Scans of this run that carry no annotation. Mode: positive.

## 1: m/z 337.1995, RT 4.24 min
ion at 99.0799, 26 / ion at 132.0986, 21 / ion at 147.0982, 18 / ion at 163.0745, 19 / ion at 167.1164, 29 / ion at 193.0946, 20 / ion at 222.0916, 22 / ion at 223.1346, 20 / ion at 251.1021, 22 / ion at 279.1410, 22 / ion at 303.1603, 21 / ion at 319.1959, 21 / ion at 324.1068, 21 / ion at 337.1975, 100

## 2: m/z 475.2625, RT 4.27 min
ion at 169.1208, 62 / ion at 186.1156, 40 / ion at 188.1151, 43 / ion at 193.0527, 56 / ion at 231.1203, 100 / ion at 245.1386, 43 / ion at 249.1520, 45 / ion at 257.1940, 40 / ion at 261.1096, 42 / ion at 359.2344, 47 / ion at 455.2227, 55 / ion at 457.1956, 45 / ion at 459.3136, 55 / ion at 475.2650, 98

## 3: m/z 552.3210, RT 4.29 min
ion at 184.0716, 80 / ion at 219.0951, 41 / ion at 267.1588, 56 / ion at 278.1500, 45 / ion at 310.1695, 52 / ion at 335.1846, 49 / ion at 337.1080, 41 / ion at 393.1963, 53 / ion at 475.3266, 52 / ion at 519.3202, 70 / ion at 549.2900, 63 / ion at 549.3788, 52 / ion at 550.3126, 64 / ion at 552.3201, 100

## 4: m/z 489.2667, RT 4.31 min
ion at 139.1046, 42 / ion at 177.0536, 46 / ion at 197.1358, 44 / ion at 227.1261, 100 / ion at 236.1088, 45 / ion at 245.1383, 89 / ion at 251.1307, 45 / ion at 288.1993, 48 / ion at 301.1792, 54 / ion at 347.1568, 40 / ion at 453.2950, 89 / ion at 471.2516, 54 / ion at 472.2561, 52 / ion at 487.1530, 79

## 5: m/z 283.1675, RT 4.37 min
ion at 107.0499, 100 / ion at 109.0626, 25 / ion at 133.0639, 37 / ion at 161.0791, 30 / ion at 180.0744, 21 / ion at 189.1276, 21 / ion at 190.1310, 21 / ion at 203.1881, 22 / ion at 219.0775, 26 / ion at 225.1559, 22 / ion at 229.7873, 24 / ion at 249.1503, 24 / ion at 267.1596, 25 / ion at 277.0950, 24

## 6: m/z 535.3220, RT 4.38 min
ion at 109.1041, 16 / ion at 153.0974, 19 / ion at 163.0413, 15 / ion at 181.1289, 29 / ion at 184.0757, 16 / ion at 189.1300, 16 / ion at 215.1776, 15 / ion at 480.3419, 17 / ion at 490.2787, 16 / ion at 517.3126, 23 / ion at 519.3290, 25 / ion at 520.3394, 27 / ion at 533.3057, 68 / ion at 535.3226, 100

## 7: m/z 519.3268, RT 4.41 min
ion at 157.1103, 18 / ion at 191.1068, 27 / ion at 197.0521, 18 / ion at 227.1124, 26 / ion at 249.1439, 19 / ion at 257.0597, 17 / ion at 273.1307, 20 / ion at 361.1201, 19 / ion at 375.2081, 17 / ion at 481.2886, 21 / ion at 483.3121, 22 / ion at 503.3367, 19 / ion at 506.0881, 21 / ion at 519.3212, 100

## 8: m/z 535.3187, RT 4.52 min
ion at 121.1230, 10 / ion at 123.1147, 10 / ion at 179.1054, 13 / ion at 217.1567, 12 / ion at 227.1292, 10 / ion at 267.1566, 18 / ion at 307.1848, 13 / ion at 377.2208, 10 / ion at 385.1759, 10 / ion at 397.2365, 10 / ion at 419.2364, 10 / ion at 533.2201, 10 / ion at 533.3024, 20 / ion at 535.3239, 100

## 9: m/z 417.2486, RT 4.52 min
ion at 97.1053, 54 / ion at 123.1188, 75 / ion at 213.0908, 41 / ion at 227.1258, 94 / ion at 229.1400, 100 / ion at 231.1270, 42 / ion at 233.1157, 46 / ion at 242.1387, 52 / ion at 245.1415, 47 / ion at 249.1866, 43 / ion at 327.2076, 42 / ion at 361.2372, 58 / ion at 399.2383, 82 / ion at 415.2122, 47

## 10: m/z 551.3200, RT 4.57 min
ion at 251.1309, 24 / ion at 251.1991, 17 / ion at 275.1626, 16 / ion at 334.2404, 15 / ion at 349.2065, 20 / ion at 403.2440, 17 / ion at 487.3582, 16 / ion at 515.2802, 18 / ion at 533.3133, 19 / ion at 548.3182, 16 / ion at 549.3116, 53 / ion at 549.3203, 28 / ion at 549.3758, 26 / ion at 551.3188, 100

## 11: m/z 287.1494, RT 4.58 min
ion at 91.0563, 23 / ion at 113.0595, 100 / ion at 114.0625, 25 / ion at 155.0974, 18 / ion at 161.1322, 16 / ion at 179.1376, 15 / ion at 205.1545, 18 / ion at 215.1630, 19 / ion at 224.1709, 15 / ion at 228.1480, 17 / ion at 241.1453, 17 / ion at 245.0670, 14 / ion at 251.1982, 21 / ion at 253.1732, 15

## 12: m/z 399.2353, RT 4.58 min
ion at 95.0830, 22 / ion at 96.0545, 15 / ion at 99.0435, 41 / ion at 109.0625, 14 / ion at 127.1110, 28 / ion at 175.1117, 21 / ion at 193.1222, 27 / ion at 207.1130, 15 / ion at 211.1327, 59 / ion at 245.1387, 18 / ion at 365.2331, 31 / ion at 397.1815, 100 / ion at 397.2724, 16 / ion at 399.2315, 29

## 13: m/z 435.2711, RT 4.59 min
ion at 154.0946, 7 / ion at 193.1277, 10 / ion at 209.1167, 12 / ion at 246.1406, 13 / ion at 273.1148, 7 / ion at 277.1779, 8 / ion at 310.1592, 8 / ion at 311.2475, 7 / ion at 345.2087, 7 / ion at 399.2310, 17 / ion at 416.2249, 8 / ion at 419.2516, 9 / ion at 433.2541, 29 / ion at 435.2723, 100

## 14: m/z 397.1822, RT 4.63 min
ion at 97.0911, 10 / ion at 125.0596, 14 / ion at 127.1111, 17 / ion at 155.1052, 17 / ion at 175.1440, 14 / ion at 211.1385, 16 / ion at 211.1651, 12 / ion at 228.0624, 10 / ion at 295.2202, 12 / ion at 343.2565, 11 / ion at 377.2713, 32 / ion at 379.2380, 12 / ion at 395.2756, 25 / ion at 397.1830, 100

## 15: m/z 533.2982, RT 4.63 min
ion at 184.0706, 63 / ion at 189.1109, 37 / ion at 345.1905, 34 / ion at 373.1871, 25 / ion at 419.2362, 37 / ion at 495.3140, 27 / ion at 500.3072, 25 / ion at 515.2866, 36 / ion at 517.2972, 30 / ion at 518.2842, 26 / ion at 519.3157, 29 / ion at 531.2500, 30 / ion at 531.2872, 25 / ion at 533.3035, 100

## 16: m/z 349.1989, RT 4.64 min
ion at 131.0698, 27 / ion at 136.0733, 27 / ion at 140.1148, 25 / ion at 175.1133, 30 / ion at 189.1343, 24 / ion at 223.1301, 25 / ion at 243.1426, 26 / ion at 273.1888, 25 / ion at 276.2022, 31 / ion at 290.2235, 26 / ion at 313.2478, 28 / ion at 331.2422, 31 / ion at 333.1933, 28 / ion at 349.1940, 100

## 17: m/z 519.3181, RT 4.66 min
ion at 143.1095, 15 / ion at 171.0840, 14 / ion at 217.1033, 12 / ion at 217.1414, 16 / ion at 227.1646, 13 / ion at 246.1439, 15 / ion at 253.1391, 13 / ion at 359.1973, 16 / ion at 373.2286, 14 / ion at 421.2601, 21 / ion at 501.3073, 23 / ion at 517.2796, 19 / ion at 517.3141, 15 / ion at 519.3255, 100

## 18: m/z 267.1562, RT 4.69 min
ion at 83.0441, 18 / ion at 95.0554, 19 / ion at 113.1024, 30 / ion at 135.1228, 27 / ion at 149.1334, 21 / ion at 151.0732, 18 / ion at 183.1064, 18 / ion at 195.1400, 18 / ion at 248.1339, 32 / ion at 249.1422, 18 / ion at 249.2110, 18 / ion at 250.1866, 22 / ion at 251.1947, 18 / ion at 267.1536, 100

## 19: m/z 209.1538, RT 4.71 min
ion at 105.0340, 24 / ion at 127.1128, 21 / ion at 133.0980, 21 / ion at 135.1136, 21 / ion at 139.0376, 23 / ion at 140.1152, 26 / ion at 149.0583, 100 / ion at 151.1149, 32 / ion at 153.0871, 47 / ion at 154.0891, 21 / ion at 157.1023, 20 / ion at 162.1342, 28 / ion at 193.1270, 27 / ion at 209.1552, 36

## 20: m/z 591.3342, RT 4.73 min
ion at 125.0974, 58 / ion at 174.1192, 58 / ion at 245.1378, 47 / ion at 355.2162, 52 / ion at 369.2211, 51 / ion at 413.2165, 55 / ion at 515.3273, 54 / ion at 537.3344, 66 / ion at 557.3375, 60 / ion at 573.3196, 51 / ion at 589.3056, 74 / ion at 589.3267, 74 / ion at 589.4015, 78 / ion at 591.3426, 100

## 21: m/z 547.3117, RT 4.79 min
ion at 183.1024, 65 / ion at 207.1038, 54 / ion at 227.1269, 100 / ion at 245.1364, 52 / ion at 277.1746, 64 / ion at 341.1920, 91 / ion at 387.2386, 96 / ion at 411.2743, 62 / ion at 415.2368, 56 / ion at 511.2953, 57 / ion at 529.2977, 97 / ion at 545.3031, 50 / ion at 545.3354, 57 / ion at 547.3176, 84

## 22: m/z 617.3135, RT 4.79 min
ion at 189.1163, 45 / ion at 190.1063, 32 / ion at 227.1286, 100 / ion at 385.2272, 32 / ion at 400.2354, 28 / ion at 411.2001, 52 / ion at 412.2083, 30 / ion at 415.2330, 34 / ion at 429.2082, 38 / ion at 462.2538, 29 / ion at 581.2926, 38 / ion at 581.4080, 37 / ion at 599.3574, 36 / ion at 601.3188, 37

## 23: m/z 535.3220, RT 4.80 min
ion at 121.0290, 14 / ion at 153.0910, 12 / ion at 184.0756, 26 / ion at 203.1285, 16 / ion at 265.1447, 13 / ion at 286.1751, 13 / ion at 319.1519, 19 / ion at 325.1292, 15 / ion at 335.1885, 13 / ion at 336.1841, 19 / ion at 402.2300, 13 / ion at 461.2866, 13 / ion at 533.3154, 36 / ion at 535.3232, 100

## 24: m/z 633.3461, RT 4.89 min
ion at 213.1160, 46 / ion at 227.1288, 86 / ion at 245.1395, 48 / ion at 293.2178, 48 / ion at 401.2239, 51 / ion at 427.2308, 100 / ion at 445.2457, 61 / ion at 459.2681, 43 / ion at 545.3384, 44 / ion at 579.3138, 68 / ion at 597.3257, 48 / ion at 599.3451, 46 / ion at 613.3241, 51 / ion at 631.3467, 52

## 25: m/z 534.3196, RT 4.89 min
ion at 131.0982, 26 / ion at 184.0719, 50 / ion at 191.1130, 30 / ion at 211.1511, 25 / ion at 221.1521, 27 / ion at 227.1659, 25 / ion at 229.1524, 39 / ion at 333.1714, 28 / ion at 335.1759, 27 / ion at 373.2109, 25 / ion at 393.2470, 26 / ion at 409.3176, 32 / ion at 517.3308, 38 / ion at 534.3151, 100

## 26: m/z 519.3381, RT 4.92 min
ion at 125.0925, 33 / ion at 143.0850, 35 / ion at 208.1030, 37 / ion at 217.1455, 48 / ion at 225.0842, 32 / ion at 267.1566, 37 / ion at 359.2419, 100 / ion at 360.2469, 66 / ion at 362.2456, 31 / ion at 407.2500, 34 / ion at 483.2952, 47 / ion at 503.3286, 45 / ion at 517.3113, 88 / ion at 517.3661, 31

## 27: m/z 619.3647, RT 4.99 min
ion at 99.0414, 47 / ion at 167.1147, 43 / ion at 183.1197, 42 / ion at 189.1116, 42 / ion at 227.1315, 57 / ion at 249.1482, 100 / ion at 381.1950, 43 / ion at 387.2362, 73 / ion at 429.2425, 59 / ion at 581.3325, 49 / ion at 585.3615, 62 / ion at 601.2994, 49 / ion at 602.3434, 71 / ion at 617.3594, 74

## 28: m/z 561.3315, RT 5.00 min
ion at 189.1131, 34 / ion at 227.1310, 36 / ion at 231.1267, 51 / ion at 293.2094, 29 / ion at 295.1765, 40 / ion at 341.2047, 30 / ion at 361.2363, 37 / ion at 373.2141, 51 / ion at 387.2353, 43 / ion at 405.2219, 33 / ion at 541.3098, 50 / ion at 543.2961, 42 / ion at 559.3187, 43 / ion at 561.3371, 100

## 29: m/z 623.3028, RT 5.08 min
ion at 165.0896, 4 / ion at 193.1220, 4 / ion at 209.0773, 14 / ion at 210.0725, 4 / ion at 211.0956, 4 / ion at 246.1436, 4 / ion at 337.2349, 4 / ion at 383.2215, 4 / ion at 435.1977, 10 / ion at 437.2161, 12 / ion at 569.3366, 4 / ion at 620.3922, 5 / ion at 621.3864, 9 / ion at 623.3031, 100

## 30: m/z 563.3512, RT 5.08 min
ion at 139.0803, 14 / ion at 181.1074, 12 / ion at 199.0983, 12 / ion at 279.1573, 14 / ion at 321.1782, 14 / ion at 351.2142, 13 / ion at 463.2646, 15 / ion at 525.3585, 13 / ion at 538.7809, 13 / ion at 547.2859, 12 / ion at 547.3559, 14 / ion at 561.3320, 40 / ion at 561.3936, 13 / ion at 563.3575, 100

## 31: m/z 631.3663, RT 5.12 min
ion at 171.1015, 58 / ion at 227.1297, 87 / ion at 245.1360, 77 / ion at 369.1846, 50 / ion at 369.2299, 95 / ion at 370.2210, 48 / ion at 387.2433, 57 / ion at 443.2390, 49 / ion at 443.2670, 64 / ion at 471.2531, 97 / ion at 613.3188, 48 / ion at 613.3539, 100 / ion at 629.2520, 61 / ion at 631.3640, 90

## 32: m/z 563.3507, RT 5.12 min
ion at 125.0556, 13 / ion at 137.0558, 15 / ion at 161.1342, 14 / ion at 210.1183, 13 / ion at 236.0935, 15 / ion at 263.1433, 13 / ion at 273.1981, 13 / ion at 363.2174, 20 / ion at 391.2140, 18 / ion at 527.3110, 15 / ion at 528.3406, 15 / ion at 547.2908, 16 / ion at 561.3348, 65 / ion at 563.3530, 100

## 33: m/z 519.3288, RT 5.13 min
ion at 107.0781, 23 / ion at 123.1234, 22 / ion at 125.0945, 21 / ion at 149.0631, 23 / ion at 153.0872, 20 / ion at 189.1223, 25 / ion at 207.1383, 42 / ion at 263.1618, 22 / ion at 332.2409, 22 / ion at 413.2146, 26 / ion at 485.3171, 37 / ion at 516.3348, 23 / ion at 517.3056, 87 / ion at 519.3256, 100

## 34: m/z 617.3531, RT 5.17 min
ion at 125.0897, 27 / ion at 171.1051, 32 / ion at 189.1162, 51 / ion at 213.1120, 36 / ion at 227.1292, 46 / ion at 359.1867, 22 / ion at 411.2342, 28 / ion at 415.2314, 36 / ion at 581.3243, 34 / ion at 582.3398, 31 / ion at 599.3364, 46 / ion at 614.3583, 25 / ion at 615.4082, 32 / ion at 617.3604, 100

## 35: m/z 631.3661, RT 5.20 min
ion at 171.1027, 85 / ion at 217.1454, 39 / ion at 227.1297, 100 / ion at 228.1302, 42 / ion at 245.1404, 47 / ion at 369.2253, 47 / ion at 370.2280, 40 / ion at 425.2518, 59 / ion at 443.2718, 40 / ion at 595.3434, 59 / ion at 595.3795, 58 / ion at 613.3380, 50 / ion at 629.3323, 39 / ion at 629.3874, 37

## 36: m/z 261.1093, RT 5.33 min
ion at 95.0517, 24 / ion at 95.0925, 23 / ion at 98.1067, 30 / ion at 107.0892, 31 / ion at 136.1319, 22 / ion at 137.0956, 18 / ion at 203.1026, 28 / ion at 206.1279, 21 / ion at 223.2053, 15 / ion at 227.1473, 24 / ion at 243.1250, 19 / ion at 243.1902, 20 / ion at 245.1413, 17 / ion at 261.1100, 100

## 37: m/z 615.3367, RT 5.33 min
ion at 183.1739, 59 / ion at 189.1064, 42 / ion at 227.1237, 100 / ion at 239.1209, 42 / ion at 253.1426, 59 / ion at 293.1960, 44 / ion at 427.2309, 76 / ion at 428.2342, 48 / ion at 441.2427, 45 / ion at 579.3098, 60 / ion at 597.3314, 69 / ion at 599.3559, 50 / ion at 600.3518, 60 / ion at 613.3500, 51

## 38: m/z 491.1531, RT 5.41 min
ion at 105.0328, 15 / ion at 149.0594, 24 / ion at 160.9925, 5 / ion at 334.0963, 100 / ion at 335.0988, 10 / ion at 336.0918, 5 / ion at 345.0644, 4 / ion at 371.0747, 9 / ion at 389.0936, 7 / ion at 475.1042, 13 / ion at 476.1063, 6

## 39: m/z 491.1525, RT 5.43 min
ion at 105.0335, 14 / ion at 149.0594, 14 / ion at 160.9906, 7 / ion at 273.0809, 4 / ion at 285.0621, 6 / ion at 334.0960, 100 / ion at 335.0974, 9 / ion at 336.0885, 5 / ion at 371.0797, 5 / ion at 389.0901, 5 / ion at 475.1052, 9 / ion at 476.1078, 5

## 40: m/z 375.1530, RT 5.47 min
ion at 95.0830, 29 / ion at 99.0481, 29 / ion at 109.1020, 27 / ion at 124.0824, 27 / ion at 149.0600, 100 / ion at 150.0645, 58 / ion at 193.1248, 26 / ion at 216.1515, 26 / ion at 251.1902, 28 / ion at 267.1515, 47 / ion at 315.1277, 43 / ion at 339.2593, 33 / ion at 357.2483, 28 / ion at 359.2536, 31

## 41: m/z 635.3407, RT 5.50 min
ion at 137.0981, 13 / ion at 176.1277, 12 / ion at 210.1245, 15 / ion at 245.1324, 15 / ion at 249.1074, 19 / ion at 319.1838, 13 / ion at 319.2270, 12 / ion at 337.1039, 67 / ion at 381.1805, 13 / ion at 405.2133, 12 / ion at 475.2293, 14 / ion at 616.3869, 14 / ion at 633.3586, 32 / ion at 635.3414, 100

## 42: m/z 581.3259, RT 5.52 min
ion at 127.0817, 23 / ion at 171.1013, 31 / ion at 244.1729, 30 / ion at 267.1557, 71 / ion at 268.1598, 32 / ion at 275.1985, 32 / ion at 337.0992, 92 / ion at 337.2086, 25 / ion at 369.2210, 27 / ion at 393.2222, 24 / ion at 579.2523, 30 / ion at 579.3320, 31 / ion at 579.3499, 32 / ion at 581.3247, 100

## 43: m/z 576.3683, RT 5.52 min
ion at 125.0930, 25 / ion at 143.1055, 28 / ion at 189.1080, 36 / ion at 227.1254, 22 / ion at 245.1394, 29 / ion at 261.1112, 31 / ion at 263.1914, 20 / ion at 333.2187, 23 / ion at 337.1060, 100 / ion at 338.1003, 27 / ion at 399.2318, 48 / ion at 541.3337, 33 / ion at 561.3858, 23 / ion at 574.3743, 32

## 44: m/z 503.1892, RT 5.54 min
ion at 101.0621, 16 / ion at 137.0599, 10 / ion at 149.0594, 100 / ion at 150.0656, 14 / ion at 164.0831, 14 / ion at 173.0990, 11 / ion at 175.1593, 11 / ion at 193.0863, 14 / ion at 199.1070, 10 / ion at 235.1243, 11 / ion at 305.1922, 10 / ion at 337.1325, 10 / ion at 487.3511, 13 / ion at 501.3077, 15

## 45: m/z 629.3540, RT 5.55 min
ion at 149.0952, 38 / ion at 191.1073, 61 / ion at 193.1543, 41 / ion at 213.1145, 50 / ion at 227.1307, 100 / ion at 253.1461, 43 / ion at 332.1964, 40 / ion at 337.1027, 54 / ion at 441.2458, 56 / ion at 609.3716, 38 / ion at 611.3774, 47 / ion at 613.3680, 38 / ion at 627.3356, 48 / ion at 627.3788, 41

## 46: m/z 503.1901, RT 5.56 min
ion at 95.0693, 34 / ion at 105.0343, 34 / ion at 149.0600, 100 / ion at 168.9319, 28 / ion at 193.0833, 35 / ion at 201.1295, 35 / ion at 217.1656, 28 / ion at 269.2274, 30 / ion at 293.1070, 72 / ion at 299.1199, 28 / ion at 355.2034, 32 / ion at 374.1638, 34 / ion at 501.2081, 35 / ion at 501.3047, 47

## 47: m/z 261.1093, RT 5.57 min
ion at 97.0622, 26 / ion at 113.0646, 17 / ion at 133.0960, 17 / ion at 146.0299, 22 / ion at 181.0591, 17 / ion at 183.1418, 17 / ion at 207.1358, 19 / ion at 209.1441, 18 / ion at 216.1748, 25 / ion at 220.1841, 32 / ion at 241.1451, 24 / ion at 243.1594, 25 / ion at 243.2029, 20 / ion at 261.1097, 100

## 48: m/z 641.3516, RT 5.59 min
ion at 135.0653, 29 / ion at 143.1086, 42 / ion at 181.0796, 33 / ion at 227.1270, 100 / ion at 228.1309, 29 / ion at 283.1631, 30 / ion at 297.1565, 29 / ion at 337.0954, 30 / ion at 397.2216, 48 / ion at 415.2345, 44 / ion at 453.2565, 33 / ion at 624.3374, 35 / ion at 625.3517, 33 / ion at 639.3714, 76

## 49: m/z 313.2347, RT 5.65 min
ion at 105.0350, 11 / ion at 149.0605, 49 / ion at 149.0925, 9 / ion at 149.1227, 6 / ion at 155.1082, 7 / ion at 277.1875, 7 / ion at 277.2107, 9 / ion at 277.2671, 6 / ion at 279.2292, 8 / ion at 293.2095, 25 / ion at 294.2130, 19 / ion at 295.2140, 10 / ion at 297.2457, 7 / ion at 313.2331, 100

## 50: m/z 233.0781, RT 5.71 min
ion at 95.0849, 8 / ion at 157.0903, 24 / ion at 160.0771, 23 / ion at 189.0615, 17 / ion at 197.1166, 19 / ion at 202.1164, 24 / ion at 215.0256, 17 / ion at 215.1421, 17 / ion at 223.0986, 14 / ion at 233.0781, 100

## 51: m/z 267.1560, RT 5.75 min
ion at 98.9826, 20 / ion at 111.1163, 20 / ion at 119.0845, 21 / ion at 123.0815, 18 / ion at 141.1238, 22 / ion at 183.1444, 19 / ion at 206.1995, 28 / ion at 221.1928, 20 / ion at 223.2119, 20 / ion at 232.1507, 20 / ion at 249.1407, 18 / ion at 250.1526, 18 / ion at 251.2025, 18 / ion at 267.1559, 100

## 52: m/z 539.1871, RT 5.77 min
ion at 109.1015, 4 / ion at 123.0817, 3 / ion at 144.1087, 3 / ion at 153.1255, 3 / ion at 177.1044, 5 / ion at 183.1905, 4 / ion at 191.0998, 3 / ion at 245.1427, 4 / ion at 279.1208, 3 / ion at 283.1545, 5 / ion at 347.1078, 4 / ion at 401.2640, 3 / ion at 406.7318, 4 / ion at 539.1874, 100

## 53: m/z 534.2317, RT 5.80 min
ion at 105.0324, 28 / ion at 149.0602, 100 / ion at 150.0636, 16 / ion at 193.0848, 37 / ion at 209.1612, 14 / ion at 261.1050, 14 / ion at 307.1180, 22 / ion at 308.1140, 29 / ion at 351.1406, 16 / ion at 516.8251, 16 / ion at 519.3279, 17 / ion at 531.3640, 35 / ion at 532.3297, 16 / ion at 534.2325, 16

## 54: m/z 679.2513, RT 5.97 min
ion at 171.1002, 17 / ion at 227.1273, 20 / ion at 337.1053, 100 / ion at 365.1354, 42 / ion at 366.1392, 20 / ion at 397.2286, 17 / ion at 415.2539, 17 / ion at 491.3104, 17 / ion at 627.8854, 19 / ion at 651.5430, 18 / ion at 663.4717, 20 / ion at 676.3695, 19 / ion at 677.3882, 36 / ion at 677.4224, 42

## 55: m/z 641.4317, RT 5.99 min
ion at 95.0837, 59 / ion at 137.0886, 33 / ion at 137.1326, 78 / ion at 237.1658, 33 / ion at 277.7014, 34 / ion at 365.1373, 43 / ion at 435.3329, 41 / ion at 453.2579, 34 / ion at 605.4261, 59 / ion at 607.4269, 37 / ion at 623.4274, 100 / ion at 624.4332, 81 / ion at 639.3777, 39 / ion at 641.4386, 73

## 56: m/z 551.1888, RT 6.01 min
ion at 85.0727, 11 / ion at 99.0419, 11 / ion at 105.0348, 15 / ion at 149.0589, 100 / ion at 150.0690, 13 / ion at 193.0858, 72 / ion at 307.1495, 12 / ion at 312.1889, 12 / ion at 337.1009, 12 / ion at 341.1013, 21 / ion at 385.1285, 12 / ion at 501.2473, 11 / ion at 533.3619, 12 / ion at 549.3676, 18

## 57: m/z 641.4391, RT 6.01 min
ion at 119.0866, 31 / ion at 147.1205, 38 / ion at 151.1174, 28 / ion at 169.1232, 38 / ion at 229.1592, 35 / ion at 273.1445, 31 / ion at 299.1160, 35 / ion at 369.2409, 30 / ion at 409.3133, 30 / ion at 451.3210, 45 / ion at 606.4091, 34 / ion at 623.4240, 63 / ion at 624.4199, 30 / ion at 641.4363, 100

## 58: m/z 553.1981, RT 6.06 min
ion at 133.0822, 19 / ion at 197.1063, 19 / ion at 213.1140, 18 / ion at 221.1247, 20 / ion at 225.2094, 20 / ion at 333.1062, 22 / ion at 411.7954, 20 / ion at 417.0780, 19 / ion at 431.1626, 23 / ion at 490.3177, 18 / ion at 515.3006, 20 / ion at 522.3633, 20 / ion at 551.3196, 22 / ion at 553.2039, 100

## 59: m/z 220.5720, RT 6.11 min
ion at 105.0320, 100 / ion at 105.0604, 30 / ion at 106.0302, 24 / ion at 124.0973, 25 / ion at 133.0196, 21 / ion at 160.9907, 20 / ion at 163.0696, 44 / ion at 163.0958, 22 / ion at 191.0098, 20 / ion at 209.0635, 35 / ion at 215.0246, 34 / ion at 215.0310, 40 / ion at 217.0003, 19 / ion at 218.0695, 32

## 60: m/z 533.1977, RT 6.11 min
ion at 149.0603, 11 / ion at 163.0743, 22 / ion at 171.0785, 11 / ion at 249.0882, 13 / ion at 295.0813, 12 / ion at 319.1833, 13 / ion at 351.1395, 15 / ion at 362.1279, 100 / ion at 363.1277, 23 / ion at 399.1113, 24 / ion at 503.1348, 34 / ion at 504.1345, 15 / ion at 521.1312, 16 / ion at 531.3394, 15

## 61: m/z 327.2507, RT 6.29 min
ion at 95.0851, 30 / ion at 131.0634, 13 / ion at 151.0757, 12 / ion at 163.1502, 16 / ion at 185.0247, 13 / ion at 195.0692, 15 / ion at 195.1026, 14 / ion at 213.0585, 13 / ion at 217.2150, 14 / ion at 237.2239, 12 / ion at 245.1099, 15 / ion at 291.2194, 12 / ion at 310.3162, 13 / ion at 327.2478, 100

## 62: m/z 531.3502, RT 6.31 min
ion at 189.1129, 36 / ion at 201.1475, 30 / ion at 228.1328, 29 / ion at 245.1380, 22 / ion at 291.2379, 30 / ion at 343.2492, 20 / ion at 369.2255, 23 / ion at 371.2437, 24 / ion at 387.2391, 46 / ion at 513.3456, 20 / ion at 529.3174, 51 / ion at 529.3482, 36 / ion at 529.8223, 23 / ion at 531.3553, 100

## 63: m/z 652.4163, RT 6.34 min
ion at 118.0958, 13 / ion at 151.1471, 13 / ion at 184.0742, 100 / ion at 188.0798, 14 / ion at 213.1376, 16 / ion at 227.1594, 16 / ion at 247.2040, 18 / ion at 249.1837, 17 / ion at 287.1732, 13 / ion at 337.1346, 14 / ion at 650.3540, 15 / ion at 650.3944, 18 / ion at 650.4487, 35 / ion at 652.4131, 70

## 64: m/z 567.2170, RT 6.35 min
ion at 149.1363, 16 / ion at 176.1065, 17 / ion at 194.1278, 19 / ion at 209.0778, 17 / ion at 223.0955, 18 / ion at 253.0082, 19 / ion at 257.1461, 17 / ion at 347.1133, 30 / ion at 431.2813, 19 / ion at 445.1884, 17 / ion at 474.7579, 19 / ion at 490.2562, 19 / ion at 565.3303, 18 / ion at 567.2200, 100

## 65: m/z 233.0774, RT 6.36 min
ion at 135.0815, 22 / ion at 151.0760, 15 / ion at 179.1081, 21 / ion at 205.0173, 18 / ion at 233.0784, 100

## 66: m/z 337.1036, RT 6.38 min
ion at 105.0709, 22 / ion at 137.0933, 24 / ion at 192.1074, 21 / ion at 209.1554, 30 / ion at 224.0959, 21 / ion at 251.1551, 33 / ion at 263.2041, 21 / ion at 273.1944, 25 / ion at 286.2252, 21 / ion at 290.2181, 22 / ion at 291.1922, 24 / ion at 303.2324, 23 / ion at 335.2029, 21 / ion at 337.1035, 100

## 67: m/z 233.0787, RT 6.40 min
ion at 105.0300, 23 / ion at 119.0301, 16 / ion at 129.8260, 5 / ion at 216.1041, 13 / ion at 217.1623, 16 / ion at 233.0768, 100

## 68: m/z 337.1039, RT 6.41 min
ion at 121.0966, 14 / ion at 143.1037, 17 / ion at 149.1312, 14 / ion at 164.9946, 13 / ion at 209.1322, 13 / ion at 258.1878, 14 / ion at 290.1737, 17 / ion at 295.1374, 18 / ion at 301.1308, 14 / ion at 317.2090, 13 / ion at 319.2744, 15 / ion at 319.3123, 13 / ion at 335.2132, 13 / ion at 337.1056, 100

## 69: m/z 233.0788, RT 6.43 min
ion at 159.1383, 14 / ion at 191.9941, 13 / ion at 199.1400, 11 / ion at 209.1293, 18 / ion at 233.0786, 100

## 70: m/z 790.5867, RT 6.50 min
ion at 166.0942, 18 / ion at 242.1452, 19 / ion at 315.1560, 19 / ion at 355.2801, 18 / ion at 376.1159, 19 / ion at 431.3066, 19 / ion at 563.2803, 18 / ion at 693.4821, 26 / ion at 718.1761, 19 / ion at 734.4435, 19 / ion at 771.3529, 21 / ion at 773.5681, 20 / ion at 786.4955, 20 / ion at 790.5876, 100

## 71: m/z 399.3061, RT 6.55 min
ion at 95.0944, 7 / ion at 111.0742, 6 / ion at 127.1488, 6 / ion at 149.1337, 6 / ion at 179.1052, 6 / ion at 215.1801, 6 / ion at 225.2211, 6 / ion at 317.3013, 6 / ion at 341.2049, 7 / ion at 349.2341, 7 / ion at 380.2317, 7 / ion at 380.7406, 6 / ion at 397.2876, 13 / ion at 399.3075, 100

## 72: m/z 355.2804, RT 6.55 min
ion at 85.0984, 18 / ion at 135.1184, 18 / ion at 155.1045, 23 / ion at 167.0721, 25 / ion at 173.1214, 17 / ion at 192.1046, 24 / ion at 197.1526, 17 / ion at 219.2126, 18 / ion at 234.2307, 19 / ion at 261.2239, 18 / ion at 279.2257, 18 / ion at 338.2757, 18 / ion at 353.2613, 25 / ion at 355.2831, 100

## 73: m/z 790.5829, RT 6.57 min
ion at 87.0455, 8 / ion at 89.0565, 9 / ion at 133.0862, 17 / ion at 134.0888, 10 / ion at 177.1118, 41 / ion at 227.2403, 12 / ion at 250.1527, 8 / ion at 270.1606, 8 / ion at 315.2890, 8 / ion at 353.2132, 10 / ion at 379.2233, 8 / ion at 443.2788, 8 / ion at 774.5746, 8 / ion at 790.5892, 100

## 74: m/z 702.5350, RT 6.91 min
ion at 89.0592, 14 / ion at 117.0933, 6 / ion at 133.0613, 6 / ion at 133.0867, 18 / ion at 177.1121, 7 / ion at 183.2125, 9 / ion at 184.0742, 8 / ion at 222.1355, 8 / ion at 427.2249, 7 / ion at 491.3894, 7 / ion at 685.4980, 12 / ion at 699.5229, 7 / ion at 700.5018, 7 / ion at 702.5345, 100

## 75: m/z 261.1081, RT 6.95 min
ion at 85.0982, 16 / ion at 139.0708, 17 / ion at 165.0940, 22 / ion at 207.0204, 4 / ion at 207.1350, 12 / ion at 225.0771, 15 / ion at 227.1631, 22 / ion at 261.1099, 100

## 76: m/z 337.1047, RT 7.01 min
ion at 96.0856, 10 / ion at 151.1029, 9 / ion at 154.1042, 12 / ion at 156.9753, 12 / ion at 195.1363, 12 / ion at 206.0851, 11 / ion at 291.1960, 11 / ion at 303.1770, 9 / ion at 319.2272, 9 / ion at 337.1041, 100

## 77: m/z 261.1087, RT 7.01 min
ion at 101.0579, 22 / ion at 113.1281, 17 / ion at 149.1289, 12 / ion at 166.9858, 26 / ion at 204.8975, 16 / ion at 209.1555, 12 / ion at 215.1715, 19 / ion at 217.7469, 14 / ion at 229.1445, 17 / ion at 237.8842, 22 / ion at 261.1100, 100

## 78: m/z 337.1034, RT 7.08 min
ion at 169.9535, 10 / ion at 179.1111, 14 / ion at 207.1045, 7 / ion at 215.1076, 8 / ion at 219.0099, 9 / ion at 222.1213, 8 / ion at 223.0096, 12 / ion at 224.1262, 12 / ion at 294.0309, 7 / ion at 317.2029, 6 / ion at 335.1996, 8 / ion at 335.2580, 10 / ion at 337.1046, 100

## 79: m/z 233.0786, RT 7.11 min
ion at 161.0565, 20 / ion at 228.2536, 19 / ion at 233.0788, 100

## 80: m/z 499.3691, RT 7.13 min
ion at 89.0595, 81 / ion at 133.0854, 86 / ion at 177.1147, 83 / ion at 221.1360, 100 / ion at 242.2535, 36 / ion at 243.1408, 36 / ion at 283.1727, 42 / ion at 298.1667, 36 / ion at 479.3905, 39 / ion at 480.4035, 50 / ion at 491.3565, 57 / ion at 493.3431, 52 / ion at 493.8383, 41 / ion at 493.8445, 62

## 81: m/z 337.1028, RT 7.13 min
ion at 90.0763, 4 / ion at 165.0895, 11 / ion at 185.1334, 22 / ion at 202.1617, 11 / ion at 219.8710, 13 / ion at 247.1349, 13 / ion at 289.1811, 11 / ion at 321.2730, 11 / ion at 335.1809, 9 / ion at 335.2088, 22 / ion at 337.1050, 100

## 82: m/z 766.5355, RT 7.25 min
ion at 170.1917, 8 / ion at 203.0171, 9 / ion at 209.0110, 9 / ion at 261.1945, 9 / ion at 265.2527, 9 / ion at 341.2449, 8 / ion at 383.0088, 9 / ion at 400.2060, 10 / ion at 421.0027, 9 / ion at 516.1451, 10 / ion at 655.5073, 9 / ion at 672.5199, 9 / ion at 688.8851, 9 / ion at 766.5316, 100

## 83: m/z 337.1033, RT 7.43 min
ion at 205.9140, 11 / ion at 210.9252, 13 / ion at 213.0040, 12 / ion at 237.1879, 13 / ion at 239.2350, 12 / ion at 294.3247, 16 / ion at 295.3403, 4 / ion at 329.2938, 15 / ion at 335.1851, 13 / ion at 335.2143, 16 / ion at 337.1082, 100

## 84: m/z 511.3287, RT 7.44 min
ion at 89.0600, 100 / ion at 135.0956, 56 / ion at 168.1384, 53 / ion at 179.1351, 67 / ion at 210.1046, 64 / ion at 211.1415, 58 / ion at 221.1370, 65 / ion at 239.0533, 55 / ion at 257.1497, 62 / ion at 299.2975, 58 / ion at 361.3936, 56 / ion at 422.2437, 55 / ion at 427.3005, 60 / ion at 434.7174, 69

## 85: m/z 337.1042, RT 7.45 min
ion at 237.1853, 9 / ion at 263.2084, 10 / ion at 277.0128, 12 / ion at 318.3218, 17 / ion at 335.1894, 12 / ion at 335.2295, 11 / ion at 335.2550, 30 / ion at 335.2951, 15 / ion at 337.1065, 100

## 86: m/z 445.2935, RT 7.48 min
ion at 85.1006, 19 / ion at 133.0874, 43 / ion at 155.1027, 18 / ion at 166.0920, 17 / ion at 171.1058, 19 / ion at 188.1010, 17 / ion at 193.1225, 17 / ion at 241.1365, 20 / ion at 299.3138, 18 / ion at 328.2651, 24 / ion at 333.1868, 23 / ion at 379.2981, 18 / ion at 427.3874, 19 / ion at 445.2961, 100

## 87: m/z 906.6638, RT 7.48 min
ion at 113.1327, 14 / ion at 117.0886, 15 / ion at 133.0861, 14 / ion at 177.1103, 35 / ion at 215.1810, 14 / ion at 383.3354, 15 / ion at 421.2129, 18 / ion at 464.2650, 15 / ion at 485.2570, 14 / ion at 517.2935, 17 / ion at 573.3318, 17 / ion at 607.2411, 14 / ion at 803.0735, 14 / ion at 906.6768, 100

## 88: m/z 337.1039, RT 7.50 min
ion at 169.1211, 20 / ion at 272.1219, 22 / ion at 286.0338, 19 / ion at 294.9160, 17 / ion at 301.1801, 23 / ion at 315.0536, 22 / ion at 320.1256, 12 / ion at 334.6530, 7 / ion at 335.1935, 23 / ion at 335.2580, 14 / ion at 337.1058, 100

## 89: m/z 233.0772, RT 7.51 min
ion at 95.0869, 22 / ion at 141.9818, 26 / ion at 173.0832, 25 / ion at 204.0635, 26 / ion at 215.1310, 20 / ion at 233.0802, 100

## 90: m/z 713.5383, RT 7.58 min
ion at 117.0933, 33 / ion at 133.0861, 84 / ion at 184.0722, 45 / ion at 283.1768, 30 / ion at 299.2917, 39 / ion at 327.2175, 39 / ion at 343.3192, 73 / ion at 349.2000, 37 / ion at 443.2648, 29 / ion at 503.3016, 51 / ion at 664.4500, 33 / ion at 671.3775, 31 / ion at 710.4743, 35 / ion at 713.5309, 100

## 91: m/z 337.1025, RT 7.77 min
ion at 107.0720, 15 / ion at 151.0979, 8 / ion at 224.7940, 7 / ion at 273.2524, 5 / ion at 291.2298, 6 / ion at 291.2570, 5 / ion at 293.1736, 9 / ion at 318.3097, 7 / ion at 318.7859, 5 / ion at 319.3088, 4 / ion at 324.7193, 5 / ion at 335.1794, 12 / ion at 335.2534, 8 / ion at 337.1040, 100

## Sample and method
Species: Homo sapiens
Mass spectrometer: maXis
Method: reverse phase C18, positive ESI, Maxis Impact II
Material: skin swab, lower back
Time: Week 12
Clinical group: healthy
Study: Lululemon clothes study
